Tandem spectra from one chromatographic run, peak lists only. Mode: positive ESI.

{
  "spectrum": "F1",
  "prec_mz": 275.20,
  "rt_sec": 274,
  "msms": {"55.055": 182, "67.055": 205, "69.071": 156, "79.055": 154, "81.070": 354, "83.086": 115, "91.055": 430, "93.070": 250, "95.086": 260, "105.070": 788, "107.086": 289, "109.101": 120, "117.070": 98, "119.086": 742, "121.101": 142, "131.085": 205, "133.101": 999, "135.117": 141, "145.101": 294, "147.117": 621, "149.096": 164, "159.117": 213, "161.132": 175, "163.112": 87, "173.132": 128, "239.180": 82, "257.190": 109, "275.200": 818}
}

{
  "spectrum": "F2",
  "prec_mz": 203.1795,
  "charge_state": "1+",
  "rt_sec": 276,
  "msms": {"55.055": 33, "67.055": 66, "69.070": 114, "79.055": 34, "81.070": 262, "83.086": 35, "84.960": 390, "91.055": 55, "93.070": 140, "95.086": 620, "102.970": 37, "105.070": 264, "107.086": 384, "109.101": 392, "116.952": 32, "119.086": 321, "121.101": 276, "123.117": 81, "133.101": 484, "135.117": 71, "145.101": 41, "147.117": 671, "148.120": 48, "161.132": 261, "162.974": 106, "175.148": 139, "180.984": 95, "203.179": 999}
}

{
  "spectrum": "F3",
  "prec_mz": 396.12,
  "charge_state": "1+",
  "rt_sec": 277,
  "msms": {"64.055": 75, "98.097": 126, "277.086": 394, "278.090": 158, "291.065": 38, "305.081": 347, "306.085": 159, "311.118": 53, "320.067": 59, "320.104": 33, "321.111": 39, "322.116": 120, "333.076": 837, "334.080": 344, "335.089": 71, "336.097": 60, "363.087": 999, "364.090": 520, "365.094": 72}
}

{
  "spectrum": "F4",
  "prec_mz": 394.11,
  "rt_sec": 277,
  "msms": {"98.097": 46, "249.090": 30, "261.091": 40, "277.086": 423, "289.086": 42, "291.102": 55, "305.081": 321, "319.097": 56, "320.068": 38, "321.113": 540, "322.117": 70, "333.076": 543, "335.092": 125, "349.108": 37, "350.115": 36, "363.087": 999, "364.090": 53}
}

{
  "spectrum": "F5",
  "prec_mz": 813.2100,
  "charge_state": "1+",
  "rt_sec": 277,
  "msms": {"229.992": 32, "417.095": 878, "418.098": 999, "419.100": 326}
}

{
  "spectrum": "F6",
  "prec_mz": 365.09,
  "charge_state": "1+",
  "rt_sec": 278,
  "msms": {"250.094": 72, "275.066": 45, "277.086": 233, "278.089": 999, "279.092": 225, "289.086": 73, "291.062": 45, "291.101": 35, "292.069": 61, "303.061": 35, "305.079": 108, "306.084": 542, "307.087": 147, "320.064": 47, "321.071": 71, "333.076": 137, "334.079": 771, "335.082": 276, "336.094": 61, "365.092": 153}
}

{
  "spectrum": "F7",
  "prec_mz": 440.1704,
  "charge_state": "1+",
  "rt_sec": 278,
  "msms": {"277.086": 97, "305.080": 75, "333.076": 325, "334.079": 133, "335.089": 31, "363.086": 999, "364.090": 434, "365.094": 52}
}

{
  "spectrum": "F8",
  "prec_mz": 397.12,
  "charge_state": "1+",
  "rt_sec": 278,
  "msms": {"98.097": 118, "99.100": 34, "114.091": 32, "277.086": 151, "278.089": 416, "279.093": 116, "292.068": 41, "305.080": 85, "306.084": 306, "307.087": 100, "312.118": 55, "321.070": 54, "323.117": 90, "333.076": 130, "334.079": 851, "335.082": 290, "336.092": 57, "363.086": 80, "364.090": 999, "365.092": 454, "366.096": 57}
}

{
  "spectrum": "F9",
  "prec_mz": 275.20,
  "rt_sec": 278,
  "msms": {"55.055": 203, "67.055": 280, "69.071": 239, "79.055": 235, "81.070": 477, "83.086": 150, "91.055": 511, "93.070": 369, "95.086": 320, "105.070": 808, "107.086": 331, "109.065": 118, "109.101": 176, "117.070": 110, "119.086": 851, "121.101": 209, "131.086": 287, "133.101": 999, "135.117": 167, "145.101": 295, "147.117": 809, "149.096": 205, "159.117": 301, "161.133": 215, "173.132": 186, "191.143": 113, "257.190": 155, "275.200": 827}
}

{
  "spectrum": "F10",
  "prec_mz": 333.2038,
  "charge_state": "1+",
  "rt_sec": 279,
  "msms": {"234.067": 46, "249.091": 188, "277.086": 999, "278.089": 144, "305.081": 137, "333.203": 75}
}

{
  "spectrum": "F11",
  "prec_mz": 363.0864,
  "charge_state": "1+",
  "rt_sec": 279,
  "msms": {"249.091": 47, "274.062": 33, "277.086": 999, "278.089": 100, "291.065": 67, "302.056": 30, "304.072": 33, "305.080": 506, "306.084": 68, "319.060": 40, "320.068": 65, "333.076": 807, "334.079": 120, "335.091": 45, "363.086": 428}
}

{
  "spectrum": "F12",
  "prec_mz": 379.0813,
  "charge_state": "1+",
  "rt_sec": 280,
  "msms": {"249.091": 140, "276.078": 88, "277.086": 298, "278.090": 33, "291.065": 64, "292.072": 44, "293.080": 104, "305.081": 53, "306.089": 35, "307.060": 27, "319.059": 25, "320.069": 66, "321.039": 27, "321.075": 233, "323.091": 26, "335.055": 25, "335.091": 77, "336.063": 384, "337.065": 52, "350.079": 31, "351.086": 711, "352.090": 84, "377.065": 63, "379.081": 999}
}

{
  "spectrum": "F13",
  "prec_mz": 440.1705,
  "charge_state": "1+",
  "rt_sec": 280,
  "msms": {"65.917": 33, "305.080": 56, "333.075": 273, "363.086": 999, "364.089": 169}
}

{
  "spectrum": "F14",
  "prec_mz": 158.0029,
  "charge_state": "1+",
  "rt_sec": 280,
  "msms": {"55.935": 141, "74.938": 82, "76.933": 48, "78.998": 196, "90.948": 34, "97.008": 269, "102.092": 40, "106.992": 999, "115.964": 221, "117.960": 151, "125.003": 861, "128.951": 185, "133.975": 31, "135.945": 92, "146.961": 45}
}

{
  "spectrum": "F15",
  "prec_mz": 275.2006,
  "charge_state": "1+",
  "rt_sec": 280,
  "msms": {"55.055": 219, "67.055": 294, "69.071": 270, "79.055": 281, "81.070": 543, "83.086": 221, "91.055": 554, "93.070": 450, "95.086": 373, "105.070": 863, "107.086": 374, "109.101": 173, "119.086": 928, "120.089": 155, "121.101": 260, "131.086": 307, "133.101": 999, "134.105": 199, "135.117": 198, "145.101": 317, "147.117": 695, "148.120": 178, "149.096": 221, "159.117": 313, "161.132": 216, "173.133": 234, "249.091": 165, "275.200": 710}
}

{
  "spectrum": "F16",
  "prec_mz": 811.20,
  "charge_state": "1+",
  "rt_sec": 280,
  "msms": {"417.094": 999, "417.149": 56, "418.097": 154, "587.816": 34}
}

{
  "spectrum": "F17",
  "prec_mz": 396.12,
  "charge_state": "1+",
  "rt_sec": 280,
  "msms": {"98.097": 999, "99.100": 79, "182.154": 141, "277.086": 315, "278.089": 119, "305.080": 257, "306.083": 109, "311.117": 441, "312.121": 85, "320.067": 58, "322.115": 70, "333.075": 712, "334.079": 269, "335.087": 66, "363.086": 778, "364.090": 400, "365.092": 57}
}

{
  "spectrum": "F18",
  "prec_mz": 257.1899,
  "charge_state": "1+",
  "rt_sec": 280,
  "msms": {"81.070": 153, "93.070": 157, "95.086": 176, "107.086": 175, "109.101": 165, "117.070": 162, "119.085": 178, "121.101": 999, "129.070": 182, "131.086": 460, "133.101": 182, "135.080": 189, "143.085": 253, "145.101": 575, "157.101": 391, "159.117": 478, "169.101": 199, "171.117": 390, "173.132": 446, "183.117": 310, "197.132": 235, "199.148": 495, "215.180": 189, "219.030": 193, "228.036": 366, "239.179": 284, "240.096": 226, "257.190": 793}
}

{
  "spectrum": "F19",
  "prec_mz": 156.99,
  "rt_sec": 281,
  "msms": {"74.938": 290, "78.997": 188, "92.948": 90, "97.008": 315, "106.992": 987, "115.964": 987, "125.003": 999, "133.975": 161}
}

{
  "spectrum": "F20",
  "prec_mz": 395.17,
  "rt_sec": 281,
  "msms": {"98.097": 999, "182.154": 138, "277.086": 165, "305.081": 131, "311.117": 447, "312.120": 37, "322.116": 34, "333.076": 354, "334.077": 55, "363.086": 426, "364.089": 100}
}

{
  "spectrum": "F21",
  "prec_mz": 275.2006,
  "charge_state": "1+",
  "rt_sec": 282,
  "msms": {"55.055": 204, "67.055": 242, "69.070": 203, "79.055": 168, "81.070": 360, "83.086": 126, "91.055": 431, "93.070": 274, "95.086": 265, "105.070": 780, "107.086": 254, "109.101": 129, "117.070": 130, "119.086": 663, "121.101": 169, "131.086": 224, "133.101": 999, "135.081": 78, "135.117": 102, "145.101": 270, "147.117": 711, "149.096": 127, "157.101": 88, "159.116": 201, "161.132": 143, "173.132": 160, "257.189": 101, "275.200": 718}
}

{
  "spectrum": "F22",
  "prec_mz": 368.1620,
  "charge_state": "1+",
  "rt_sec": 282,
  "msms": {"81.070": 31, "95.085": 30, "183.186": 40, "245.096": 94, "261.092": 34, "276.115": 33, "289.085": 36, "304.109": 486, "305.116": 999, "306.119": 145, "319.133": 153, "321.111": 150, "336.134": 41, "337.143": 381, "338.147": 35, "353.139": 33}
}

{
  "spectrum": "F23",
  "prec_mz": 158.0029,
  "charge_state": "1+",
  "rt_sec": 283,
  "msms": {"55.935": 154, "74.938": 86, "76.933": 47, "78.997": 197, "90.948": 30, "97.008": 290, "102.092": 42, "106.992": 999, "115.964": 220, "117.960": 147, "125.003": 974, "128.951": 176, "133.975": 33, "135.945": 91, "146.961": 50}
}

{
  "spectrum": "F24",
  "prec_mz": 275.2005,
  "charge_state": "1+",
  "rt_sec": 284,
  "msms": {"55.055": 218, "67.055": 326, "69.070": 208, "79.055": 248, "81.070": 467, "83.086": 138, "91.055": 392, "93.070": 327, "95.086": 295, "105.070": 736, "107.086": 370, "109.102": 158, "117.070": 122, "119.086": 637, "120.089": 119, "121.101": 261, "131.085": 211, "133.101": 999, "134.105": 184, "135.117": 164, "145.101": 249, "147.117": 510, "148.120": 142, "149.096": 118, "159.117": 197, "161.132": 155, "173.132": 141, "275.200": 428}
}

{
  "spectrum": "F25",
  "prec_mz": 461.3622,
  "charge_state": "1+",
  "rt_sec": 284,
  "msms": {"67.055": 113, "81.070": 249, "93.070": 120, "95.086": 641, "97.065": 100, "105.070": 100, "107.086": 466, "109.101": 476, "119.085": 444, "121.101": 544, "123.117": 145, "133.101": 594, "135.117": 999, "145.101": 298, "147.117": 341, "149.132": 289, "159.117": 426, "161.132": 573, "163.149": 119, "173.132": 245, "175.148": 260, "179.143": 238, "185.132": 89, "187.148": 302, "189.164": 95, "201.163": 147, "215.179": 381, "219.174": 124}
}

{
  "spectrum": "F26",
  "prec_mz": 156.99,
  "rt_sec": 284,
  "msms": {"74.938": 304, "78.997": 164, "92.948": 94, "97.008": 286, "106.992": 890, "115.964": 999, "125.003": 969, "133.975": 167}
}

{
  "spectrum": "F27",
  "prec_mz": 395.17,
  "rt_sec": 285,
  "msms": {"64.953": 55, "96.081": 32, "98.097": 999, "182.154": 141, "277.086": 46, "305.079": 37, "311.117": 526, "312.122": 50, "333.076": 70, "363.086": 92}
}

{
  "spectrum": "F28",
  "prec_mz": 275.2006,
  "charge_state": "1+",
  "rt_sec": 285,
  "msms": {"55.055": 168, "67.055": 270, "69.070": 267, "79.054": 234, "81.070": 319, "83.086": 166, "91.055": 450, "93.070": 368, "95.086": 328, "105.070": 803, "107.049": 139, "107.086": 277, "109.065": 140, "109.101": 212, "119.086": 762, "121.101": 188, "131.085": 279, "133.101": 999, "145.101": 271, "147.117": 659, "148.121": 80, "149.096": 82, "159.117": 262, "161.132": 196, "163.112": 78, "173.133": 156, "257.190": 140, "275.200": 805}
}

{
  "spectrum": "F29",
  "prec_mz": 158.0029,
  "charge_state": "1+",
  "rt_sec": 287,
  "msms": {"55.935": 131, "74.938": 99, "76.933": 50, "78.997": 182, "97.008": 292, "102.092": 37, "106.992": 955, "115.964": 257, "117.960": 165, "125.003": 999, "128.951": 174, "133.975": 41, "135.945": 85, "146.961": 47}
}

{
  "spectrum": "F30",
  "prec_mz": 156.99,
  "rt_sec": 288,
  "msms": {"74.938": 286, "78.997": 147, "92.948": 90, "97.008": 261, "106.992": 801, "115.964": 999, "125.003": 867, "133.975": 171}
}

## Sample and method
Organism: Euphorbiaceae
Mass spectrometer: Q-Exactive Plus
Preparation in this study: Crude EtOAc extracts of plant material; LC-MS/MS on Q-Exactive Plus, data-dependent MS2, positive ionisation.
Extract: ethyl acetate
Setting: New Caledonia
Material: plant crude extract
Method: Q-Exactive Plus, ddMS2, positive mode
Dataset: New Caledonian Euphorbiaceae part2
